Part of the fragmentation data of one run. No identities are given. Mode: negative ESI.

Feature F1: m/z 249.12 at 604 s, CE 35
228.37 999
220.35 285
208.32 590
204.48 152
204.00 76
188.45 257
182.28 209
164.42 181
160.19 276
136.10 48
134.39 133
112.44 86

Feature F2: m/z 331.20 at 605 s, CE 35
310.45 999
302.43 320
290.29 250
270.55 266
266.21 163
262.17 147
226.31 185
216.25 119
206.35 125
200.64 114
184.62 114
182.39 125
180.49 152
144.22 119

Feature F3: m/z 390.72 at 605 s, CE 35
390.44 350
370.39 104
350.44 89
330.35 66
310.42 39
306.43 37
302.31 38
298.19 31
286.34 60
266.35 124
255.96 26
246.42 20
171.42 999
155.42 77

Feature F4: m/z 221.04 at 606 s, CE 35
221.26 164
200.40 491
192.35 197
180.31 262
176.31 254
174.53 147
172.41 172
156.27 442
154.33 999
136.40 156
132.24 115
124.10 82
116.19 147
104.15 106

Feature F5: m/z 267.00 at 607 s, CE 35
248.32 295
246.29 999
226.34 788
222.41 274
216.50 310
206.35 464
202.49 324
198.33 225
182.26 366
178.63 295
168.24 211
162.42 183
142.40 197
130.32 338

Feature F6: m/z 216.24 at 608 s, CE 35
195.00 108
171.48 108
169.22 52
157.88 72
157.35 191
156.26 196
155.43 999
154.08 21
118.19 82

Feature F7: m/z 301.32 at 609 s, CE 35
301.38 527
281.49 351
280.48 637
260.38 769
254.88 330
240.46 999
239.87 351
232.40 626
220.43 330
216.49 582
198.55 637
196.48 966
176.43 242
156.43 297

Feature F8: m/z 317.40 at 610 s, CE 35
317.41 999
298.39 173
297.56 263
296.40 218
278.11 188
276.34 308
275.21 240
256.42 428
233.53 361
230.52 315
228.48 255
184.32 428
172.22 218
144.38 488

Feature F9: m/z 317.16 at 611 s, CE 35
298.38 480
296.41 480
276.41 999
274.20 284
272.31 313
256.33 989
248.43 401
232.38 911
214.34 284
212.47 450
204.38 352
192.41 666
168.43 333
142.30 646

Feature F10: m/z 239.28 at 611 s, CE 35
222.29 571
220.45 185
218.35 407
198.44 999
196.37 400
194.41 871
190.58 100
190.23 286
178.31 371
170.42 157
166.45 121
154.33 421
149.15 114
134.36 421

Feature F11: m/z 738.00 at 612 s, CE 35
717.72 566
697.62 566
619.47 899
593.59 500
573.44 433
553.46 666
537.68 366
454.47 733
417.46 333
415.52 333
411.41 333
380.45 999
311.72 466
300.66 466

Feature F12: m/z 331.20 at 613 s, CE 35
310.42 999
302.49 245
290.47 350
270.25 222
266.40 78
250.17 174
246.49 113
242.48 88
226.31 237
222.35 117
216.37 197
206.43 216
198.44 151
182.52 96

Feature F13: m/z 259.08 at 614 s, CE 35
238.13 417
218.42 395
198.19 483
196.58 242
194.20 220
192.50 198
190.24 417
186.55 209
174.35 571
171.12 220
168.51 209
156.20 132
154.36 999
144.42 143

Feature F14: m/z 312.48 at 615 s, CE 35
292.32 482
272.39 999
263.79 589
244.44 321
188.34 393

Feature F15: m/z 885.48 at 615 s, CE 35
885.29 999
600.72 21
598.90 77
580.83 202
438.50 16
418.66 664
416.40 38
314.47 61
303.75 51
302.62 362
301.76 61
300.55 179
284.36 13
282.72 13

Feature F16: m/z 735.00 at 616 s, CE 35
734.64 999
694.66 320
550.56 368
530.51 527
510.49 503
504.55 296
502.56 336
490.46 687
486.39 296
470.52 408
422.40 336
402.44 304
386.52 424
356.62 352

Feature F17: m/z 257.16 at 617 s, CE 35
238.40 270
236.36 140
216.89 55
216.32 64
210.32 200
208.45 106
196.47 841
192.52 39
182.45 30
172.56 67
154.27 999
152.48 61
142.14 73
122.35 36

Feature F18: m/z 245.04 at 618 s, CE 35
224.37 999
216.53 383
204.35 403
200.43 104
198.39 70
184.34 194
180.39 805
178.11 254
176.27 109
172.20 75
156.48 179
154.51 268
128.22 119
120.12 75

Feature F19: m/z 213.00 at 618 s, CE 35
213.32 127
197.33 999
193.00 127
192.37 576
184.42 87
172.35 413
169.33 97
168.25 367
164.32 66
148.44 92
140.24 71
136.46 138
116.45 112
108.15 143

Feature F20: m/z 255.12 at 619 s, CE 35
236.28 181
234.61 121
226.21 181
214.40 999
210.48 309
206.88 121
206.31 389
194.38 544
190.67 342
170.83 208
170.36 899
166.35 161
152.25 336
104.33 134

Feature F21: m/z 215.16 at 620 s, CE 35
194.39 280
174.36 168
157.08 128
156.37 999
155.40 272
154.46 200
134.14 152

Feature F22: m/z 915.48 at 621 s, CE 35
915.29 228
709.17 54
697.07 133
655.07 91
606.98 439
490.77 138
488.28 26
478.77 196
448.61 78
436.64 154
400.63 160
390.02 27
388.63 999
346.65 164

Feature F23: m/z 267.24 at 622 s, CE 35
246.31 618
238.25 401
226.28 999
222.54 309
216.26 309
206.36 355
202.44 269
198.26 526
186.46 217
178.40 421
174.72 138
162.41 302
154.23 217
130.17 197

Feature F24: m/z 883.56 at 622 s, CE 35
883.26 999
600.87 63
596.87 91
578.81 326
522.69 9
438.59 30
434.70 16
417.45 10
416.65 786
314.29 53
302.62 487
280.71 37
240.44 61
152.09 9

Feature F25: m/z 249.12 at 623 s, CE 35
249.23 271
228.31 999
220.28 294
208.32 426
204.46 209
198.47 124
188.36 426
182.66 108
178.52 155
164.31 341
160.47 116
144.45 108
132.35 333
116.26 147

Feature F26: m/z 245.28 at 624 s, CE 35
224.35 477
216.47 212
216.02 84
204.34 743
201.08 69
198.60 118
196.38 79
186.29 138
184.41 128
180.45 999
178.41 364
176.42 167
138.36 153
128.30 98

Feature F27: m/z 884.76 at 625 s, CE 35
597.86 146
596.88 76
579.85 364
578.87 218
434.50 84
418.74 126
417.61 585
416.65 999
314.47 73
303.74 621
302.64 478
297.49 132
281.53 56
152.29 62

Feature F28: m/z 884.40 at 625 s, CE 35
618.99 34
417.84 168
416.77 67
314.55 79
303.68 528
302.65 617
281.64 572
280.56 999
258.81 34
240.29 483
152.08 157

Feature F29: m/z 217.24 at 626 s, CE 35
196.37 500
178.51 333
171.51 233
168.42 67
156.51 999
132.33 100

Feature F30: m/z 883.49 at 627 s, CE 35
883.26 999
619.17 12
600.85 66
596.78 130
578.87 295
438.62 46
434.75 25
416.61 849
314.45 76
302.58 505
297.25 37
280.45 20
223.13 33
152.32 12

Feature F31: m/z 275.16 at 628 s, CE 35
256.05 140
254.94 112
254.34 999
234.45 685
232.46 356
230.54 406
228.36 133
214.24 482
210.33 105
194.31 168
190.27 203
170.28 287
140.58 112
110.04 147

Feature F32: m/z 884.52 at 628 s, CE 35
579.70 204
494.47 185
416.74 166
314.64 370
303.83 999
302.62 74
300.54 37
281.54 370
280.57 721

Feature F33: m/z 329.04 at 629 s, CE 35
308.25 774
299.88 245
288.37 999
282.54 734
264.48 82
245.43 61
232.24 836
222.30 265
206.52 163
200.52 367
198.43 204
192.56 285
174.62 489

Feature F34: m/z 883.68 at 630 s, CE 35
883.31 999
600.86 92
596.66 59
578.83 352
438.40 16
434.57 19
416.64 831
314.44 49
303.86 17
302.74 381
280.48 45
240.09 59
152.22 33

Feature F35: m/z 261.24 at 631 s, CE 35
240.24 183
217.03 24
216.50 60
216.00 52
214.52 999
213.55 82
200.19 73
188.16 45
166.25 22
157.83 35
156.34 39
154.20 426
134.28 39
128.45 19

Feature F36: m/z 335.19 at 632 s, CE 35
316.26 128
314.43 999
306.40 147
294.37 465
274.45 156
270.45 139
254.33 196
248.18 100
246.38 119
230.31 311
228.45 141
210.55 190
186.29 207
172.32 113

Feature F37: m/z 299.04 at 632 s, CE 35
280.37 27
270.34 20
238.33 999
234.24 40
232.40 67
214.19 45
210.40 47
196.37 856
194.56 25
186.17 22
174.21 33
154.30 490
136.34 40
126.18 22

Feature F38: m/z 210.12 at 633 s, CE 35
189.51 161
177.38 54
171.61 999
165.23 376
156.18 43
108.15 86
105.53 129

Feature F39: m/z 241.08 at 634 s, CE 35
224.64 106
220.30 423
200.36 188
196.41 999
192.57 112
180.68 159
158.36 106
156.32 182
155.03 235
154.32 417
152.27 229
136.44 206
132.34 658
116.49 805

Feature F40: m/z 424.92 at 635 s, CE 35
404.48 999
384.41 580
364.49 728
344.46 498
340.35 211
338.54 153
336.39 200
324.43 248
320.46 266
318.47 287
316.50 211
304.44 174
300.27 472
298.30 153

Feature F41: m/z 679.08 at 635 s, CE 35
658.64 554
638.65 518
598.49 436
558.49 445
538.55 436
530.42 454
514.50 526
494.46 545
474.49 999
454.34 699
434.43 526
414.41 635
398.28 490
300.16 391

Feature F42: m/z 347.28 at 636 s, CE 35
326.49 915
306.43 999
300.53 386
298.21 102
286.24 240
266.50 190
242.27 106
240.52 682
239.55 248
232.25 102
222.38 259
198.32 379
197.40 178
172.21 106

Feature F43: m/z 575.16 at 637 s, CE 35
554.63 491
534.41 458
514.53 426
494.44 999
426.36 491
414.47 360
406.33 458
390.34 426
378.61 655
374.40 442
366.31 638
322.39 409
318.56 557
310.29 426

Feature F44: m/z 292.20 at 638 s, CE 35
274.30 999
271.44 571
263.93 714
263.34 285
251.47 428
223.83 214
223.34 428
191.16 856
189.59 999
187.44 285
183.39 714
167.37 214
159.15 571
143.74 357

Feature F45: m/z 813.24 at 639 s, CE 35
772.64 360
745.29 240
608.67 240
548.58 230
538.47 220
528.44 230
474.42 300
456.37 500
388.68 240
351.62 330
348.37 210
324.54 210
158.24 999
142.31 410

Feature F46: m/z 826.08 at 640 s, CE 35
825.78 749
785.98 219
766.17 325
661.74 156
601.63 169
515.41 231
509.52 250
479.78 206
478.74 369
469.56 169
382.47 181
304.80 350
303.55 999
302.67 768

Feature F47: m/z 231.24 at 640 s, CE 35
231.33 141
210.38 999
190.33 787
186.49 222
184.23 283
182.47 207
182.10 91
170.31 182
166.36 171
156.07 106
142.53 101
130.27 131
126.39 146
116.26 353

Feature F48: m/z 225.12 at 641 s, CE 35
205.69 121
204.35 999
196.33 72
186.47 87
184.65 215
181.40 45
180.48 151
176.32 79
165.15 57
164.24 64
160.43 57
140.09 113
136.21 170
130.06 49

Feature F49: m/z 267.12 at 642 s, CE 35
246.37 999
226.33 973
222.13 187
216.39 515
206.27 767
202.40 226
198.33 618
182.37 618
180.52 245
178.38 399
162.39 283
140.28 129
138.58 168
134.33 129

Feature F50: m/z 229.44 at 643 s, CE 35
229.27 999
210.27 52
209.24 55
208.26 203
201.58 79
189.44 198
184.77 64
170.26 79
167.65 67
166.53 274
161.41 91
157.22 72
140.20 86
127.18 72

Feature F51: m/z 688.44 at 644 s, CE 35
688.66 85
688.13 191
668.49 72
477.79 115
472.65 306
464.64 85
451.79 115
446.33 68
432.41 98
392.26 94
370.45 94
350.54 111
252.61 999
226.65 769

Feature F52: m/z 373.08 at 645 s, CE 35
352.42 631
332.39 942
324.60 235
312.60 568
308.42 436
306.55 230
304.45 201
292.34 172
288.50 189
268.38 540
248.38 999
228.36 953
220.21 258
216.24 138

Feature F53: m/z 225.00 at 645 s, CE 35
206.36 110
204.36 999
184.09 176
180.45 110
165.04 55
164.34 78
160.40 51
156.47 161
140.44 259
136.23 90
134.55 43
128.52 106
116.52 35
112.36 102

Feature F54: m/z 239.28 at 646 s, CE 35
222.41 229
218.29 458
198.42 419
196.23 194
194.49 999
190.45 99
181.58 153
178.30 435
174.44 118
171.22 99
170.42 99
154.28 473
150.30 111
134.57 126

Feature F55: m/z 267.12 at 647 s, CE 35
246.45 661
226.52 435
222.18 210
218.47 193
216.22 258
206.31 902
198.49 725
168.30 306
165.48 322
164.40 258
162.42 999
158.76 242
150.32 161
142.59 242

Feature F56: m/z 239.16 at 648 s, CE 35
222.58 440
218.47 999
198.32 468
197.24 148
196.52 206
194.71 634
194.33 297
178.30 291
174.98 148
154.90 183
154.32 731
152.20 160
134.43 240
132.32 177

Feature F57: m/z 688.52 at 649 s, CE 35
688.17 679
648.63 139
585.63 160
542.49 204
520.34 190
477.71 146
472.72 904
434.28 153
416.51 212
254.54 175
253.37 248
252.53 999
226.62 824
224.49 139

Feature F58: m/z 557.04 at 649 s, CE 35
536.61 918
496.65 615
476.62 383
436.39 929
432.44 999
412.44 488
370.32 442
364.35 569
352.32 628
348.52 476
342.33 360
331.95 383
330.52 476
324.23 372

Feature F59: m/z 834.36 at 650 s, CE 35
834.31 999
773.61 126
747.21 107
531.69 116
523.69 601
492.54 116
477.79 184
434.36 136
417.98 175
400.46 107
326.95 310
326.55 184
282.76 97
254.48 165

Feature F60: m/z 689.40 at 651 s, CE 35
689.29 899
668.53 642
608.55 985
588.57 557
564.45 400
528.84 814
524.51 400
508.46 571
500.48 628
473.74 999
472.65 757
424.44 428
324.35 557
298.43 528

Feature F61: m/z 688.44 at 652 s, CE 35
688.63 445
587.64 164
568.41 209
484.35 245
472.69 881
462.61 372
452.40 191
384.38 173
305.76 164
300.72 182
254.49 372
252.66 999
226.59 990
224.95 272

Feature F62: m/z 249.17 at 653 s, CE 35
228.32 999
208.46 231
204.36 97
200.16 112
188.55 45
184.38 45
182.50 82
180.27 67
176.49 75
160.43 67
144.25 149
140.18 30
136.33 60

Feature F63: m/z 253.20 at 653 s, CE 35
232.27 999
214.92 77
212.50 60
208.23 82
206.69 125
204.32 103
192.17 56
188.37 121
172.13 99
169.28 60
168.35 375
166.53 103
164.28 77
104.25 69

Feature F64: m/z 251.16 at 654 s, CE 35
251.16 471
230.54 999
222.29 188
214.34 203
210.29 970
202.41 239
190.23 311
186.47 550
182.35 514
178.93 318
170.45 224
164.11 232
162.18 166
146.29 166

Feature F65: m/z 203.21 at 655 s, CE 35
184.34 328
183.66 172
182.30 999
175.39 82
174.41 131
160.43 123
158.25 311
156.43 82
154.34 762
145.65 82
130.35 74
126.29 98
118.32 246
116.34 729

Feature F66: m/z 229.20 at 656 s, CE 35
213.03 148
208.95 170
208.35 999
188.39 719
182.44 137
181.18 214
180.36 307
166.64 258
164.42 258
160.35 165
156.60 148
140.29 236
122.37 132
116.10 132

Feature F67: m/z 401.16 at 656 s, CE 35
382.38 235
380.43 824
360.48 852
358.38 349
340.38 999
336.45 191
320.45 638
316.59 578
300.41 464
298.17 186
294.23 240
276.44 366
256.35 360
246.21 213

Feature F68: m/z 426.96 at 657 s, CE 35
406.43 999
386.45 830
378.37 188
366.35 665
346.43 603
342.45 384
340.45 177
338.54 353
326.61 303
322.36 446
318.37 338
306.41 300
302.38 161
300.51 215

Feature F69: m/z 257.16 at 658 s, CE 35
238.32 320
236.49 208
216.42 225
210.37 251
208.61 43
197.28 35
196.38 999
194.80 65
192.36 39
182.32 112
172.43 108
168.39 74
154.33 843
136.60 104

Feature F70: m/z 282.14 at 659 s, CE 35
261.35 999
241.25 238
237.45 317
235.42 539
233.29 222
230.41 143
217.54 397
201.27 333
177.37 206
173.19 111
171.49 254
167.33 95
153.99 111
149.28 63

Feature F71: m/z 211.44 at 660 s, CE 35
211.44 999
191.25 112
190.24 188
171.27 84
170.36 206
167.22 87
166.40 124
155.33 169
150.52 78
148.39 68
142.30 91
136.29 359
122.17 55
121.02 43

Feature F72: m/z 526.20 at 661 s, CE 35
505.56 999
445.39 859
425.31 359
419.54 437
401.72 375
377.37 484
361.92 421
357.37 749
338.58 328
337.44 328
330.60 328
321.34 421
309.34 328
248.23 328

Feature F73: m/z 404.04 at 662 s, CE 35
383.46 964
375.46 148
363.37 460
357.45 152
343.47 999
335.55 164
323.41 581
320.25 312
317.38 140
315.39 339
303.34 515
299.54 168
233.60 121
171.77 168

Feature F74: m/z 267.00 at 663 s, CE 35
246.41 999
226.22 272
222.60 121
218.29 197
216.47 447
206.33 727
198.24 469
182.34 257
178.33 295
164.47 182
162.46 575
142.25 439
140.32 272
116.23 341

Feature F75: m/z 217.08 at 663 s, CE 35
198.39 106
196.36 605
176.19 923
172.32 318
170.37 273
168.18 393
166.43 91
156.17 877
152.33 999
148.74 288
148.27 318
130.08 273
128.40 182
108.03 121

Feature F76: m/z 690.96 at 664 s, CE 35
690.66 999
650.59 472
630.72 599
610.63 636
546.61 999
506.42 436
480.44 563
470.16 436
462.40 872
447.64 436
444.31 563
428.52 836
422.39 745
310.32 436

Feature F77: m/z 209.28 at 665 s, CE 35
189.06 83
188.38 718
180.41 125
168.32 260
164.27 141
162.41 115
160.40 375
145.09 99
144.28 999
142.20 135
140.28 94
128.16 224
124.41 187
110.43 125

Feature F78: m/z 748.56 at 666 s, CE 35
748.20 724
688.67 333
688.07 883
504.36 217
490.70 333
479.87 478
477.83 376
451.67 941
449.85 362
417.62 376
391.69 724
280.56 347
254.65 492
226.58 999

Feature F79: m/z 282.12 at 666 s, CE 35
242.16 399
233.04 799
217.46 533
213.81 999
197.94 266
177.18 266

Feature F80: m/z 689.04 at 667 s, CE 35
688.67 999
668.68 472
648.52 434
608.54 386
588.64 320
524.43 337
504.58 602
484.53 451
444.44 516
420.37 386
412.71 342
392.40 348
384.44 304
356.49 510

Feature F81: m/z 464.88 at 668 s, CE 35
444.41 999
424.37 550
404.44 475
384.34 625
364.55 471
360.48 440
344.57 207
340.41 775
336.51 264
324.48 202
322.43 225
320.38 788
316.31 330
300.40 691

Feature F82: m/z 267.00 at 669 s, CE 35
246.36 633
238.52 171
226.36 999
222.72 365
218.52 183
216.29 876
206.21 853
202.28 207
198.52 719
194.42 171
182.29 609
178.41 365
162.45 329
142.42 122

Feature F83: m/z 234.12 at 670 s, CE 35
234.41 355
217.50 451
215.19 580
213.52 999
205.55 225
193.24 81
189.52 676
186.00 258
171.05 97
167.07 355
149.38 145
145.58 145
143.04 386
137.49 193

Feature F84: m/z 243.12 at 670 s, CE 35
224.42 353
222.45 938
214.61 572
202.68 219
199.32 219
198.32 317
194.29 451
180.61 999
174.42 609
162.75 183
156.34 244
154.35 317
130.40 706
128.21 426

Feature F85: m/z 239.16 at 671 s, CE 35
222.31 222
218.39 540
198.45 309
196.32 345
194.35 667
190.54 245
182.30 109
170.36 377
168.58 123
166.46 123
154.41 999
150.34 177
134.35 95
130.36 91

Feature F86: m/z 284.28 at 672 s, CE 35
284.41 777
263.35 999
244.40 500
223.45 722
220.25 407
219.36 444
215.75 481
195.36 407
178.42 370
168.60 722
136.56 333
133.31 574
132.07 370
128.59 463

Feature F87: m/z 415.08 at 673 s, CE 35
396.36 221
394.34 794
374.53 599
366.50 179
354.46 999
334.45 815
330.35 310
318.70 242
314.62 300
310.37 463
308.48 205
306.45 263
290.39 394
230.29 194

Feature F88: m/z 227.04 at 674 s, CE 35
206.81 111
206.31 412
198.49 250
186.33 472
182.26 60
180.21 60
178.38 102
166.58 130
162.35 999
158.31 324
142.34 717
140.28 83
138.22 56
128.30 69

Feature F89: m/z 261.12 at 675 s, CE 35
240.47 77
220.30 61
215.97 32
214.53 999
213.56 80
200.33 23
192.34 34
176.29 47
173.23 32
172.26 23
156.74 31
156.25 52
155.34 42
154.32 307

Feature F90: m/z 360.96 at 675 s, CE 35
340.44 999
320.46 737
314.56 244
312.17 93
300.97 151
300.46 359
296.50 126
292.08 86
276.22 172
272.35 165
256.46 101
236.48 101
228.54 198
216.35 93

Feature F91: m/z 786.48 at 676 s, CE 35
786.29 999
766.50 311
622.68 298
590.52 272
558.60 208
522.38 285
416.82 208
413.64 272
376.09 182
354.72 350
332.63 234
280.59 726
278.86 260
254.71 169

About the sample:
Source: Mus musculus
Mass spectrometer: ABI Sciex 5500 QTrap
Genotype: Gpx4 knockout
Time: embryonic day 18.5
Method: EMS with IDA, negative mode, C18
Material: embryonic eye lens
Sample: chromatography: Reversed phase; Thermo Accucore C18 (100 x 4.6mm, 2um); sample source: Eye lens tissue
Title: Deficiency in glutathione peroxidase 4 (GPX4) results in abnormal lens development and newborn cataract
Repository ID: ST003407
